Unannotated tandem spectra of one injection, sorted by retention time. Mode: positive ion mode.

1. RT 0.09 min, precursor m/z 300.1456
119.0282, 10
129.1573, 10
211.9261, 15
215.0110, 18
219.0007, 23
239.9269, 8
242.3011, 15
254.2330, 13
255.1770, 8
258.2327, 14
265.0876, 18
273.0153, 7
282.3058, 44
283.2361, 100

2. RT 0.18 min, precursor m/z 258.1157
83.0870, 9
142.0005, 9
151.0297, 12
172.9364, 12
183.0033, 15
184.9299, 10
193.9810, 7
198.1301, 44
198.8550, 26
200.0999, 17
231.2460, 10
238.1563, 26
240.2596, 100
241.1306, 48

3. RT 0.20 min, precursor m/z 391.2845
149.0227, 100
150.0328, 45
279.0987, 29
280.1863, 79
308.0198, 22
311.1018, 38
320.9197, 22
331.2330, 30
333.2521, 51
334.8756, 25
348.0700, 22
351.0347, 59
374.1386, 56
375.1016, 53

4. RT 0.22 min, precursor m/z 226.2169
63.0949, 8
112.1254, 11
144.8925, 48
156.0259, 7
182.1958, 15
191.1750, 11
194.2462, 26
208.1847, 93
209.1617, 100
209.9322, 15

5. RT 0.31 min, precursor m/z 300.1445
129.0015, 12
166.1539, 8
214.0763, 9
215.0054, 13
240.2470, 19
241.2067, 12
243.2700, 10
245.2187, 7
256.1239, 9
258.1290, 13
259.9914, 14
272.7548, 9
282.3523, 16
283.2194, 100

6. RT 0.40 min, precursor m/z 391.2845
149.0644, 100
150.1391, 48
167.1193, 41
279.1596, 30
280.2571, 67
311.1252, 40
328.9188, 25
330.1284, 41
334.0070, 67
334.9142, 37
349.0688, 29
351.2913, 44
374.2448, 76
375.1270, 25

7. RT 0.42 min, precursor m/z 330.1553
119.1400, 1
121.8666, 1
123.0319, 1
128.9534, 18
145.1044, 8
186.0580, 13
186.9130, 2
276.9002, 1
305.9930, 1
330.1552, 100

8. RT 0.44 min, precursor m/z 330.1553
129.0208, 23
207.2493, 44
245.0283, 99
249.0075, 34
254.0316, 35
266.7884, 25
272.1712, 39
276.2101, 30
288.0662, 47
294.2130, 100
294.9373, 42
312.2210, 93
313.3402, 46
320.9751, 39

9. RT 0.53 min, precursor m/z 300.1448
142.9442, 9
144.9400, 6
163.1938, 7
172.2157, 6
225.1512, 11
230.2266, 6
240.1491, 21
240.9363, 30
242.1190, 19
265.1684, 11
267.3150, 6
272.0554, 16
282.2939, 100
283.2317, 89

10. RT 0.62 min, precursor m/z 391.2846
149.1430, 96
150.0864, 26
262.2351, 43
279.2838, 40
280.2043, 100
307.0767, 22
310.9736, 36
328.8730, 51
332.9622, 20
348.0920, 27
350.1928, 29
351.2463, 20
374.1290, 97
375.2855, 38

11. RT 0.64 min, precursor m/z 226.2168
86.0857, 46
124.1322, 11
128.9570, 39
138.0919, 44
141.0527, 24
145.0114, 14
150.1827, 22
152.1283, 15
155.1745, 22
167.1743, 100
182.0688, 11
193.1941, 19
198.2485, 20
209.2627, 60

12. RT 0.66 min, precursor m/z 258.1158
158.0756, 13
174.1609, 10
182.9291, 13
198.0926, 13
199.0626, 20
199.9714, 24
212.0648, 21
214.1251, 7
215.1252, 25
216.0954, 22
219.1037, 9
228.1865, 8
240.2698, 100
241.1987, 58

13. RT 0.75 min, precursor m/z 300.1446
90.1099, 15
104.1306, 11
128.0302, 8
170.0761, 11
171.1051, 14
218.7589, 21
230.0007, 8
241.0659, 19
242.0411, 16
256.1794, 31
264.1150, 50
265.1115, 24
282.1674, 98
283.1613, 100

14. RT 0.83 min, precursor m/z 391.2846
113.1350, 28
149.0736, 100
150.1145, 46
279.1065, 56
280.3021, 70
310.9106, 45
330.2405, 28
332.0538, 36
333.1769, 31
334.1323, 54
348.1684, 46
351.1197, 23
374.3129, 52
375.1629, 53

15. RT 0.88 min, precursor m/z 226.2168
72.0793, 65
87.0652, 16
128.9701, 31
137.1400, 19
138.0977, 27
141.1469, 16
154.0215, 22
155.1893, 41
167.1342, 100
182.1292, 28
198.2260, 20
206.2192, 22
208.1874, 85
209.1617, 89

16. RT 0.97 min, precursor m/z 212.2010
122.0672, 3
123.0290, 4
126.1170, 10
134.1360, 6
135.1118, 4
140.1549, 9
141.1326, 15
153.1479, 100
154.0719, 10
164.9615, 6
168.1481, 4
177.1487, 3
194.1794, 51
195.1979, 6

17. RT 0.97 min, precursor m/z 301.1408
128.9541, 2
132.8593, 1
173.1156, 1
180.8941, 1
180.9017, 1
204.9390, 1
218.8641, 1
240.2322, 3
260.9991, 1
301.1435, 100

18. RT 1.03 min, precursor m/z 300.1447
167.9753, 11
195.0909, 15
215.2298, 11
240.0468, 13
240.9548, 30
242.0060, 16
243.0812, 23
245.1057, 8
256.9561, 11
264.3139, 14
265.3200, 14
269.1879, 9
282.1606, 30
283.1993, 100

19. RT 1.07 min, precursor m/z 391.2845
113.1280, 20
149.0113, 100
150.0849, 65
262.1106, 20
280.1335, 65
292.0421, 27
307.0496, 29
311.1820, 21
328.8764, 56
331.9026, 20
333.9778, 28
334.9745, 30
356.0682, 42
374.1629, 59

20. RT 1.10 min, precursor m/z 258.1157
142.1699, 12
168.9466, 7
172.8450, 6
198.2317, 11
198.9161, 8
200.1656, 11
200.8434, 23
214.0769, 34
215.0400, 12
216.1678, 19
217.0144, 24
224.2635, 19
240.1492, 54
241.2089, 100

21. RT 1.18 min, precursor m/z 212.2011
122.9937, 33
125.1444, 6
126.1472, 11
128.0851, 10
140.1029, 21
141.1683, 88
143.0488, 13
152.1932, 18
154.1024, 100
194.1939, 52

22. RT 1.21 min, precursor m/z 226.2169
100.0751, 10
124.0296, 6
140.1788, 4
152.1197, 6
155.0173, 6
162.1951, 5
167.2071, 55
168.0533, 3
182.0408, 5
184.0866, 7
208.0859, 100
209.2655, 38

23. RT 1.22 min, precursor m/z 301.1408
98.9871, 1
107.0552, 1
128.9539, 2
135.0959, 1
140.1526, 1
180.9034, 1
218.8630, 2
240.2321, 3
276.3344, 1
301.1434, 100

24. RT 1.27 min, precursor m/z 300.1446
168.1720, 8
194.1928, 6
199.1742, 9
201.1986, 13
215.2258, 5
227.2597, 17
240.2120, 14
242.2502, 10
245.2351, 5
256.0400, 28
259.1565, 12
264.2542, 17
282.1628, 45
283.1834, 100

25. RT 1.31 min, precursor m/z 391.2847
114.1111, 23
149.1020, 100
167.9871, 33
279.2422, 67
280.2698, 35
306.9601, 23
311.0650, 56
328.9283, 47
330.2420, 25
333.1448, 88
334.3370, 19
348.1143, 34
357.0962, 21
374.1754, 55

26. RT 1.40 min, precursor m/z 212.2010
100.1273, 7
141.1640, 25
151.1031, 4
153.1259, 100
154.1500, 75
166.0152, 8
168.0869, 6
179.1348, 33
194.0397, 17
195.1572, 21

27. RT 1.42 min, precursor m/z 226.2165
85.0684, 3
100.0203, 9
115.0383, 11
123.1508, 7
140.1600, 23
147.0902, 5
154.0279, 17
160.0146, 5
167.2019, 62
194.1888, 5
198.0502, 8
208.2404, 100
209.1174, 29

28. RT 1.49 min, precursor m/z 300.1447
169.2166, 20
174.1504, 19
213.2155, 22
215.0294, 15
216.2322, 11
230.0960, 9
254.2154, 18
255.1568, 18
255.9604, 12
258.3130, 24
259.1550, 62
270.0031, 9
282.2083, 50
283.2064, 100

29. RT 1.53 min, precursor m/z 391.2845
113.1098, 43
149.0719, 100
150.0306, 68
262.2767, 34
279.1584, 70
280.1366, 73
306.9872, 40
310.9733, 60
328.8497, 34
330.0396, 24
332.2191, 35
332.9505, 70
351.1376, 26
374.2653, 47

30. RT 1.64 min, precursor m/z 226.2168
125.1681, 3
129.0025, 5
141.0846, 4
149.1860, 7
152.1663, 10
154.1677, 3
155.1798, 8
166.1562, 17
167.2075, 100
168.1734, 6
195.8279, 8
199.2549, 4
208.1748, 42
209.1628, 6

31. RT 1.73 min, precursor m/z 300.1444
124.0593, 10
184.1925, 33
215.2234, 21
219.1405, 14
240.1624, 15
241.0939, 20
242.1148, 34
245.0998, 10
254.2877, 12
259.9913, 23
264.2221, 18
272.2782, 11
276.9810, 9
283.2547, 100

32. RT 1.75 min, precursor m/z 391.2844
149.0185, 100
150.1887, 32
279.2960, 43
280.2870, 98
307.0809, 28
310.9491, 47
329.0221, 62
330.2934, 32
333.1237, 58
347.9745, 40
351.2217, 29
369.1354, 28
374.1927, 47
384.3893, 47

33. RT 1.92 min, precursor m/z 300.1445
118.0951, 8
161.1323, 25
190.0798, 4
199.0413, 23
241.0870, 20
242.1483, 28
243.0141, 13
249.9463, 24
273.1719, 6
283.2852, 100

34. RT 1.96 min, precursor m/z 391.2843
113.1471, 30
149.0764, 100
150.0693, 38
279.1059, 35
280.2210, 77
307.0560, 20
311.0446, 41
328.9769, 21
333.0323, 56
335.1165, 24
351.2784, 37
356.2038, 20
374.3030, 33
375.1967, 34

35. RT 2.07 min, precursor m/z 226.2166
100.0459, 7
127.0162, 4
129.0960, 14
140.1636, 29
149.9760, 8
167.1953, 50
169.1813, 10
170.1565, 7
181.1722, 5
184.1361, 23
190.1614, 14
208.1779, 100
209.2666, 63

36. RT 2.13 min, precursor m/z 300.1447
81.0005, 8
182.9240, 9
205.0844, 11
219.0952, 11
240.9812, 40
242.9254, 11
258.1877, 8
259.0035, 18
260.0905, 10
265.3221, 13
269.2206, 9
273.1541, 16
282.2307, 43
283.2332, 100

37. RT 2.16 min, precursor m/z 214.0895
55.0732, 5
72.0712, 5
88.0611, 24
99.1177, 8
112.0258, 9
140.1034, 10
141.9869, 6
154.0263, 17
168.1711, 11
172.9418, 12
186.2166, 4
196.2029, 100

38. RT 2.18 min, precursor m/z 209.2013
99.0900, 6
128.8636, 5
137.1308, 6
149.1156, 82
151.1859, 33
164.1815, 27
165.1436, 13
167.0904, 56
173.1304, 8
182.2310, 38
191.1526, 100
191.8125, 6
193.1705, 20

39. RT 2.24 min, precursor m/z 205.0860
85.0517, 5
118.1363, 4
149.0220, 100
164.1033, 10
177.0812, 7
187.1927, 15

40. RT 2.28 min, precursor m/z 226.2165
100.1138, 15
121.1376, 2
123.1290, 4
126.1697, 3
136.1120, 5
138.1452, 6
141.1094, 3
165.0350, 10
167.2172, 17
192.2122, 6
198.0675, 2
208.2461, 100
209.2144, 14
210.0697, 6

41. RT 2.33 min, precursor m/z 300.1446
60.0770, 3
172.1779, 5
195.1401, 9
223.0063, 6
226.2189, 7
240.1968, 9
242.1479, 3
243.1151, 3
264.0361, 5
265.1217, 4
272.1309, 4
282.2899, 22
283.2165, 100
284.0435, 8

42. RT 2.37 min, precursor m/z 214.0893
117.0902, 5
154.1370, 11
155.1061, 32
172.1412, 16
173.0790, 17
178.1266, 9
196.1842, 100
211.2572, 10

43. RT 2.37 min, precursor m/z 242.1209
106.0645, 1
142.9389, 1
166.0625, 2
184.0731, 3
214.2165, 2
224.1998, 1
242.1208, 100

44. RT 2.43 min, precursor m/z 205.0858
131.0005, 24
162.1280, 39
163.0767, 23
187.1088, 20
205.0889, 100

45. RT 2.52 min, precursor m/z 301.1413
129.0055, 5
159.0845, 6
201.1632, 6
218.9789, 40
225.1114, 12
235.1145, 25
240.1529, 24
242.9905, 8
245.0882, 36
251.1719, 7
255.2841, 12
259.0699, 5
283.0217, 49
284.1668, 100

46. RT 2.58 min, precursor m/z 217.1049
95.1100, 31
111.0589, 15
133.0504, 27
140.9974, 17
145.1245, 30
155.1812, 45
157.0667, 12
157.9994, 92
159.1209, 28
173.2219, 44
175.0117, 15
176.0952, 100
189.1886, 35
199.1980, 67

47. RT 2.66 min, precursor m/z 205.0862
123.1046, 11
143.1866, 4
146.9126, 21
149.0069, 100
161.1484, 11
177.1602, 8
187.2176, 48
188.2075, 23

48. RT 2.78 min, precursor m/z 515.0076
104.9922, 30
186.9955, 100
268.9985, 49

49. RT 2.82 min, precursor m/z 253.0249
104.9828, 10
171.0120, 100
187.0001, 24
235.2006, 3

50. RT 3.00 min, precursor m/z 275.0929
125.0573, 32
128.9534, 100
143.0681, 3
144.9275, 3
173.0243, 9
234.9179, 18
275.0921, 5

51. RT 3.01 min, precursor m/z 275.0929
107.0514, 3
121.1085, 2
125.0111, 100
128.9980, 3
143.1524, 7
173.0781, 11
180.9901, 2
191.0981, 2
192.9889, 4
202.0899, 5
229.2609, 2
252.0183, 3
257.2399, 15
258.1317, 14

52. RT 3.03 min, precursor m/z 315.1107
92.0925, 8
100.1324, 10
119.0828, 9
128.9535, 100
147.0811, 17
156.9495, 15
162.0256, 9
187.1122, 19
203.0083, 18
234.9181, 11
237.1445, 8
274.9101, 32
304.0065, 9

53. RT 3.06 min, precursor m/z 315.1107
102.1031, 25
187.0138, 21
195.1153, 19
203.1290, 12
211.9814, 32
222.1771, 12
256.0184, 15
257.1290, 27
258.3232, 14
267.1883, 13
269.1912, 27
271.0692, 15
297.2418, 100
298.1667, 16

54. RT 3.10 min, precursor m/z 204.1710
116.0831, 2
130.0798, 1
133.1057, 35
134.0365, 3
162.2034, 3
172.1982, 3
187.1033, 100
188.0710, 1

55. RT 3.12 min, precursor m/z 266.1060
108.0112, 19
122.1519, 18
145.0749, 8
152.1854, 16
154.1608, 47
180.1934, 31
181.0614, 67
194.1805, 16
206.2277, 10
207.1934, 100
223.0164, 16
225.1321, 11
248.3113, 51
249.2028, 49

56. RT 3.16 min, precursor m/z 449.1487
128.9534, 17
144.9263, 2
194.0084, 2
205.9303, 2
260.9925, 12
306.3796, 2
311.6904, 2
324.9117, 2
328.8333, 4
334.8776, 2
337.0235, 54
393.0861, 100
394.9547, 2
449.1474, 17

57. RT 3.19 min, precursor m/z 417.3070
128.9534, 100
144.9270, 11
165.0653, 7
208.8950, 7
252.9189, 17
274.9108, 23
308.8859, 16
334.8645, 63
335.8936, 7
339.9384, 7
355.6677, 8
357.1436, 12
361.1578, 8
376.0394, 10

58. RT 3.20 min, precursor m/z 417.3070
269.1062, 7
313.2688, 8
315.0034, 18
333.0073, 21
334.8833, 30
342.1127, 9
357.1319, 43
358.3050, 14
359.3032, 100
361.2717, 12
375.1580, 8
380.0905, 8
399.2035, 34
400.2368, 17

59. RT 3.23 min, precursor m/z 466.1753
380.8828, 7
382.1736, 3
384.1562, 6
384.9731, 7
405.9608, 6
407.9833, 11
409.0889, 8
410.2729, 11
411.0834, 5
422.1568, 4
425.1013, 5
448.0762, 11
449.0839, 100
454.6601, 3

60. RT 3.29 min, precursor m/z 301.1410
136.8479, 10
151.1775, 12
169.0952, 11
193.0232, 13
197.2253, 20
201.1738, 11
219.0957, 42
243.0100, 25
245.1421, 67
255.2255, 10
256.1872, 11
282.3338, 15
283.2269, 100
284.2136, 63

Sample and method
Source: Homo sapiens
Mass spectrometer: LTQ Orbitrap Velos
Method: positive ion mode lipidomics, LC-MS/MS
Time: 48 h post infection
Material: cultured cells (lipid extract)
Strain: Huh7 cell line
Treatment: Zika virus infection
Study: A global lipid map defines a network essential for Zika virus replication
